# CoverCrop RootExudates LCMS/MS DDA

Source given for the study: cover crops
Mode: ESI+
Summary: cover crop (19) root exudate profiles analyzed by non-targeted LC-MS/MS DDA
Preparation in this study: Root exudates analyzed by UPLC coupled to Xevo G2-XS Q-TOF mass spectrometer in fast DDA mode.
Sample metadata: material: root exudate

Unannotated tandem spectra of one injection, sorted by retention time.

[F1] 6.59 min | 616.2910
S > 50 %: m/z 145.0503
M 10–50 %: m/z 85.0323 / 127.0380 / 129.0553 / 141.0177 / 147.0644 / 217.1947 / 254.1809 / 275.1975 / 275.2132 / 275.7082 / 284.2076 / 405.3553 / 423.3599 / 423.3797 / 424.3733
W ≤ 10 %: m/z 85.0256 / 95.0925 / 109.1038 / 133.1016 / 147.1174 / 159.0330 / 187.1527 / 189.1629 / 191.1817 / 203.1818 / 203.1901 / 205.1996 / 207.1771 / 213.1441 / 220.1463 / 275.6984 / 365.3214 / 406.3463 / 441.3583 / 441.3790

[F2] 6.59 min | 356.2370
S > 50 %: m/z 114.0921
M 10–50 %: m/z 69.0770 / 93.0778 / 114.1018 / 166.1254 / 196.1717
W ≤ 10 %: m/z 68.0501 / 83.0874 / 99.0824 / 107.0823 / 125.1313 / 138.1326 / 142.1636 / 149.0237 / 149.0336 / 157.1013 / 161.0952 / 163.1200 / 166.1189 / 172.0820 / 175.0278 / 188.0629 / 205.1718 / 211.0974 / 214.1977 / 222.2236 / 236.2840 / 238.1350 / 241.0878 / 243.0737 / 265.2292 / 266.2063 / 266.2171 / 271.0591 / 315.1192 / 339.2156

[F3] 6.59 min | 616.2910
S > 50 %: m/z 145.0503 / 275.2004 / 423.3600
M 10–50 %: m/z 85.0298 / 109.1006 / 127.0369 / 129.0568 / 133.1006 / 141.0189 / 147.0738 / 159.0300 / 189.1644 / 203.1784 / 217.1919 / 217.2016 / 228.1598 / 254.1787 / 275.7020 / 405.3444 / 405.3564 / 406.3630 / 424.3692 / 441.3781
W ≤ 10 %: m/z 101.0237 / 127.0461 / 141.0264 / 147.0609 / 160.0336 / 205.1581 / 205.1941 / 220.1411 / 229.1983 / 365.3258 / 374.1446 / 407.3720 / 616.2969

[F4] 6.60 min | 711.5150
S > 50 %: m/z 397.3080 / 693.5195
M 10–50 %: m/z 146.1512 / 266.2118 / 378.3109 / 396.3162 / 397.3228 / 405.3483 / 409.4085 / 418.3282 / 423.2795 / 510.3907 / 511.3989 / 580.4392 / 593.3631 / 694.4888 / 694.5170
W ≤ 10 %: m/z 145.0479 / 149.0598 / 207.1079 / 269.1302 / 354.2125 / 378.3278 / 460.0502 / 509.2768 / 509.3960 / 509.4182 / 569.6155 / 666.7526 / 669.3684 / 676.1559 / 693.4819 / 709.3995

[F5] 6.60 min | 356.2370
S > 50 %: m/z 114.0905
M 10–50 %: m/z 100.1128 / 138.1288 / 138.1358 / 180.0643 / 196.1736 / 197.1786 / 213.1941 / 256.0664 / 265.2280 / 266.2191 / 274.1837 / 339.1369
W ≤ 10 %: m/z 77.0386 / 107.0848 / 115.0765 / 115.0997 / 120.0660 / 123.1162 / 135.1155 / 136.0756 / 163.1468 / 164.1465 / 166.1261 / 180.1100 / 196.0650 / 208.1173 / 214.1756 / 235.1310 / 239.1801 / 255.2059 / 276.2057 / 281.0831 / 285.1848 / 301.0690 / 322.2546

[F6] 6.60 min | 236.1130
S > 50 %: m/z 221.1197
M 10–50 %: m/z 220.1155 / 222.1243
W ≤ 10 %: m/z 206.0990

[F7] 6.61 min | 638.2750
S > 50 %: m/z 148.0890 / 329.1182 / 361.1457 / 425.3275 / 453.1276 / 457.0795 / 539.1867 / 573.9302 / 629.4890 / 629.9742
M 10–50 %: m/z 134.0856 / 137.0706 / 242.0774 / 309.0393 / 416.3203 / 420.1387 / 425.8273 / 438.3338 / 482.3487 / 482.9737 / 496.2552 / 501.3849 / 507.1424 / 510.3899 / 539.1514 / 562.9962 / 573.0145 / 584.2819 / 603.9384 / 621.2425

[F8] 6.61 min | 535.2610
S > 50 %: m/z 114.0937 / 161.1357 / 165.0605 / 375.1467 / 535.2626
M 10–50 %: m/z 114.1008 / 118.0704 / 120.0738 / 120.0844 / 145.0550 / 149.0314 / 177.9358 / 202.0963 / 207.0661 / 223.1517 / 227.1738 / 259.0797 / 262.0747 / 270.1964 / 285.1315 / 289.0448 / 305.1008 / 309.2275 / 333.1321 / 336.2311 / 366.2458 / 370.7682 / 378.1611 / 387.3214 / 435.3166 / 453.1379 / 476.3178 / 489.3352 / 497.2640 / 499.2139 / 513.3934

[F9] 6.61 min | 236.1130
S > 50 %: m/z 221.1208
M 10–50 %: m/z 220.1102 / 222.1216
W ≤ 10 %: m/z 206.0973 / 220.1229

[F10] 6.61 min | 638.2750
S > 50 %: m/z 114.0942 / 121.0867 / 138.0663 / 247.2005 / 380.2883 / 399.6564 / 408.1300 / 416.3132 / 436.2870 / 452.8534 / 459.3104 / 473.3618 / 510.3998 / 523.4030 / 566.4382 / 566.9514 / 583.3762 / 629.9696
M 10–50 %: m/z 135.0820 / 304.1720 / 320.2516 / 327.1259 / 391.1154 / 447.3563 / 450.7400 / 460.3420 / 481.3581 / 482.3714 / 504.3458 / 508.2209 / 555.1504 / 555.2824 / 572.9197 / 580.2363 / 602.3179 / 621.3487

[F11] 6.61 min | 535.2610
S > 50 %: m/z 241.2288 / 283.2425 / 305.0983 / 436.3051
M 10–50 %: m/z 124.0703 / 148.0621 / 175.0484 / 189.1610 / 193.1734 / 203.1941 / 207.0737 / 209.0708 / 231.0117 / 241.0585 / 265.1246 / 279.0549 / 299.2081 / 305.1169 / 311.9434 / 315.2141 / 336.1414 / 339.1665 / 398.3066 / 403.0766 / 425.7664 / 431.1089 / 433.6886 / 436.2555 / 448.2319 / 488.3524 / 495.3351 / 505.8865 / 518.2595 / 527.7882

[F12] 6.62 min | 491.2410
S > 50 %: m/z 210.1473 / 228.1148 / 349.0907 / 351.0753 / 427.2320 / 447.2715
M 10–50 %: m/z 121.1026 / 135.0865 / 138.1253 / 178.1611 / 233.0785 / 255.1719 / 265.1058 / 266.2253 / 284.2365 / 293.2140 / 297.0891 / 331.1183 / 346.2477 / 351.0956 / 351.2340 / 357.1395 / 357.9638 / 383.1997 / 428.1444 / 473.2804 / 475.3462

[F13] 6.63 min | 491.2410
S > 50 %: m/z 203.0419 / 225.0630 / 229.0479 / 253.1050 / 263.0982 / 278.1666 / 287.0587 / 317.7090 / 325.1779 / 330.2189 / 349.1855 / 366.0881 / 368.1400 / 369.1313 / 387.1843 / 391.2556 / 424.3029 / 443.7241
M 10–50 %: m/z 109.1057 / 131.0891 / 187.1068 / 196.1714 / 218.1816 / 221.0996 / 260.0631 / 267.1267 / 334.6682 / 351.0783 / 352.9980 / 395.3492 / 411.0488

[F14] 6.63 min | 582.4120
S > 50 %: m/z 114.0920 / 397.3074
M 10–50 %: m/z 156.1443 / 175.1522 / 222.1746 / 256.1778 / 266.2156 / 279.2026 / 305.2549 / 327.0075 / 341.2522 / 350.0748 / 352.7811 / 359.7691 / 360.2701 / 364.3134 / 369.2872 / 370.3325 / 416.3156 / 416.8172 / 424.1945 / 425.3182 / 425.8216 / 426.3220 / 460.3608 / 480.4270 / 500.9085 / 510.3968 / 511.3866 / 516.3901 / 516.9009 / 535.4096 / 546.1591 / 554.2023 / 573.9336 / 574.4424

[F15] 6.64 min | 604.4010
S > 50 %: m/z 111.0492 / 117.0920 / 133.0845 / 207.0721 / 211.7754 / 331.6629 / 387.1017 / 397.3103 / 427.2116 / 437.1913 / 443.1031 / 470.1947 / 471.3370 / 525.1650 / 569.3430 / 592.4634
M 10–50 %: m/z 59.0550 / 67.0622 / 103.0870 / 143.1215 / 246.2168 / 258.1301 / 265.1055 / 337.2188 / 352.7239 / 397.3240 / 438.7273 / 489.2485 / 515.2130 / 537.6896 / 545.2187 / 560.2906 / 576.8098 / 583.0410 / 587.3866 / 599.3486

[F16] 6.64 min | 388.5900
S > 50 %: m/z 114.0929
M 10–50 %: m/z 109.0460 / 253.8246 / 283.2429 / 287.1352 / 326.2933 / 349.2261
W ≤ 10 %: m/z 70.0304 / 87.0059 / 110.0710 / 117.1414 / 121.0629 / 123.0786 / 126.0932 / 127.0892 / 138.1250 / 149.0115 / 197.1725 / 215.0552 / 233.0580 / 243.0171 / 250.1829 / 268.7092 / 279.1041 / 280.1234 / 284.0904 / 287.0172 / 293.2020 / 306.1649 / 308.1861 / 310.1554 / 311.0932 / 342.3232 / 345.1808 / 349.1557 / 378.3080

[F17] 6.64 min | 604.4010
S > 50 %: m/z 117.0959 / 278.1745 / 484.2929 / 540.3635 / 548.7704
M 10–50 %: m/z 89.0586 / 109.0659 / 114.1014 / 135.0891 / 152.0348 / 166.0883 / 229.0549 / 259.1100 / 271.2576 / 308.2787 / 310.1689 / 468.1743 / 469.3196 / 498.2371 / 509.2447 / 510.1634 / 537.0911 / 544.4245 / 551.2864 / 563.3285 / 568.3346 / 576.2834 / 586.2882 / 587.2094 / 602.1981

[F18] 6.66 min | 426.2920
S > 50 %: m/z 114.0891 / 114.0971
M 10–50 %: m/z 59.0490 / 88.1155 / 100.1138 / 107.0564 / 119.0939 / 124.1209 / 133.1079 / 155.0884 / 196.1650 / 196.1737 / 208.0719 / 210.1510 / 213.2065 / 221.1507 / 228.1570 / 241.0910 / 248.7170 / 253.1921 / 255.1241 / 262.1710 / 273.1401 / 296.2416 / 302.1465 / 303.2570 / 304.7598 / 309.0410 / 309.2498 / 322.2428 / 368.1285 / 409.3153 / 410.3322
W ≤ 10 %: m/z 239.2181 / 265.2214 / 344.1977

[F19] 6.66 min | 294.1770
S > 50 %: m/z 167.1104
M 10–50 %: m/z 81.0692 / 91.0541 / 93.0709 / 109.1034 / 121.1024 / 122.1013 / 138.1310 / 140.1086 / 166.1236 / 168.1098 / 184.1266 / 194.1206 / 206.1639 / 211.0766 / 212.1337 / 213.0873 / 244.1272 / 266.2098
W ≤ 10 %: m/z 55.0522 / 77.0404 / 105.0742 / 121.0601 / 123.0871 / 133.0459 / 137.1023 / 148.1075 / 152.1030 / 166.1336 / 197.0452 / 212.1510 / 236.1466 / 242.0657 / 266.2209 / 267.2255 / 280.0743

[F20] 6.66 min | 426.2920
S > 50 %: m/z 114.0916
M 10–50 %: m/z 69.0714 / 100.1156 / 162.0908 / 190.1380 / 245.1438 / 325.7751 / 365.6584
W ≤ 10 %: m/z 84.0756 / 101.0670 / 107.0910 / 112.0076 / 125.1078 / 155.1307 / 163.0105 / 166.1307 / 182.1500 / 193.1144 / 194.1023 / 211.1795 / 213.2113 / 216.1043 / 220.1859 / 223.1039 / 227.1664 / 266.2125 / 279.9194 / 281.0154 / 284.2508 / 295.0269 / 304.7527 / 309.2599 / 327.1461 / 368.7377 / 391.2669 / 409.2195

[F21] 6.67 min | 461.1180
S > 50 %: m/z 265.1079
M 10–50 %: m/z 149.0233 / 207.0633 / 389.2507
W ≤ 10 %: m/z 189.0603 / 207.0745 / 229.0500 / 237.0723 / 256.1684 / 266.1062 / 266.1184 / 380.0632 / 389.2651 / 390.2545 / 403.1018

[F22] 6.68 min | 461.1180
S > 50 %: m/z 265.1076
M 10–50 %: m/z 207.0626 / 266.1194 / 389.2509 / 389.2706 / 390.2616 / 403.1001
W ≤ 10 %: m/z 114.0597 / 114.0955 / 149.0219 / 149.0292 / 152.1058 / 197.0462 / 208.0680 / 208.1032 / 216.9017 / 229.0452 / 229.0546 / 230.0494 / 266.1041 / 273.1748 / 295.9453 / 321.1288 / 326.2828 / 338.0420 / 339.0306 / 380.0610 / 380.0821 / 397.3228 / 400.2569 / 404.1114 / 421.3537 / 425.2528 / 443.2610 / 443.3500 / 453.2721

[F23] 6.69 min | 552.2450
S > 50 %: m/z 155.0705
M 10–50 %: m/z 69.0337 / 155.0775 / 156.0735 / 173.0825 / 241.1082 / 259.1179 / 277.1198
W ≤ 10 %: m/z 87.0401 / 87.0475 / 105.0561 / 161.0569 / 191.0896 / 191.0988 / 241.1210 / 260.1166 / 260.1245 / 265.1139 / 273.1916 / 277.1390 / 296.2211 / 305.1172 / 345.1589 / 350.2052 / 363.1720 / 417.0973 / 423.2479 / 432.2950 / 450.3143 / 470.3217 / 493.3130 / 510.0670 / 529.3109

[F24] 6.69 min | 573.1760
S > 50 %: m/z 315.0749 / 407.1815 / 422.3454 / 466.3919
M 10–50 %: m/z 101.0591 / 101.0664 / 145.0550 / 157.0843 / 172.0736 / 211.1746 / 261.1295 / 271.1721 / 271.2169 / 297.1120 / 341.2673 / 342.2095 / 343.0331 / 346.7830 / 347.1152 / 365.1180 / 383.1030 / 384.1214 / 401.1289 / 415.2256 / 433.7856 / 453.1763 / 461.1906 / 469.1384 / 469.1611 / 487.1549 / 498.1612 / 508.2056 / 519.3619 / 533.2960 / 556.3413 / 557.1183

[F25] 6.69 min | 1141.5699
S > 50 %: m/z 790.5231 / 948.4478 / 998.5008 / 1080.0780
M 10–50 %: m/z 141.9190 / 397.1545 / 404.6691 / 423.3613 / 607.2924 / 649.3258 / 663.8912 / 768.8184 / 808.2377 / 818.3845 / 823.2713 / 828.4446 / 842.1669 / 884.5020 / 893.8758 / 921.7385 / 949.7930 / 951.3651 / 965.5415 / 1007.3152 / 1039.4410 / 1045.2168 / 1051.0490 / 1061.3405 / 1093.4210 / 1101.9304 / 1105.3936 / 1107.4492 / 1111.5568 / 1124.1318 / 1132.8123 / 1133.6050

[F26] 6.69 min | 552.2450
S > 50 %: m/z 155.0706
M 10–50 %: m/z 69.0340 / 173.0814 / 241.1076 / 259.1170
W ≤ 10 %: m/z 72.0847 / 87.0405 / 87.0463 / 89.0597 / 135.0833 / 156.0756 / 173.0938 / 191.0939 / 251.0980 / 256.2288 / 265.1237 / 269.1150 / 277.1220 / 277.1316 / 331.1933 / 332.2715 / 337.1136 / 342.7328 / 343.0536 / 345.1523 / 363.1695 / 385.8508 / 403.2954 / 415.8365 / 416.2566 / 418.1685 / 419.2347 / 451.2207 / 458.1657 / 508.3732 / 535.2483

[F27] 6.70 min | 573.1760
S > 50 %: m/z 124.9951 / 297.0667 / 315.0833 / 365.0914 / 383.1122 / 386.1159 / 401.1288 / 404.3396 / 415.2218 / 511.2767 / 530.1949 / 555.2815 / 556.2723 / 560.7399
M 10–50 %: m/z 69.0316 / 98.0586 / 113.0858 / 207.0677 / 229.0317 / 253.1143 / 283.1774 / 295.7607 / 324.1940 / 336.1822 / 361.2996 / 402.3711 / 408.2525 / 418.1964 / 453.1574 / 458.1667 / 467.6671 / 474.8060 / 484.2952 / 497.2154 / 527.1663 / 535.0748

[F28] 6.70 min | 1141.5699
S > 50 %: m/z 611.3425 / 1084.5496 / 1133.4226
M 10–50 %: m/z 134.1566 / 427.2962 / 437.3643 / 520.3085 / 554.1650 / 654.2956 / 658.3395 / 702.2182 / 768.7629 / 826.6722 / 867.2156 / 894.2112 / 914.2923 / 921.1458 / 956.3372 / 1002.2614 / 1020.9640 / 1021.8562 / 1038.7795 / 1059.3732 / 1085.2521 / 1094.9320 / 1099.3918 / 1101.3721 / 1102.2505 / 1107.7311 / 1109.5358 / 1124.2031 / 1130.4359 / 1133.2220 / 1133.6855 / 1134.2932 / 1135.8627

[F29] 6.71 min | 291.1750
S > 50 %: m/z 127.0515 / 209.1285
M 10–50 %: m/z 117.0760 / 152.1095 / 164.1047
W ≤ 10 %: m/z 82.0310 / 83.0868 / 93.0662 / 98.1022 / 99.0537 / 105.0355 / 105.0426 / 107.0885 / 109.1062 / 110.0204 / 110.0274 / 111.1182 / 119.0873 / 126.0496 / 128.0760 / 131.0924 / 133.1022 / 134.0942 / 147.0809 / 148.1116 / 161.0947 / 164.1159 / 165.1117 / 165.1231 / 166.1296 / 171.0901 / 171.1166 / 192.0957 / 192.1105 / 245.2018 / 277.1852

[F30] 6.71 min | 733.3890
S > 50 %: m/z 733.3984
W ≤ 10 %: m/z 703.3497 / 717.4319
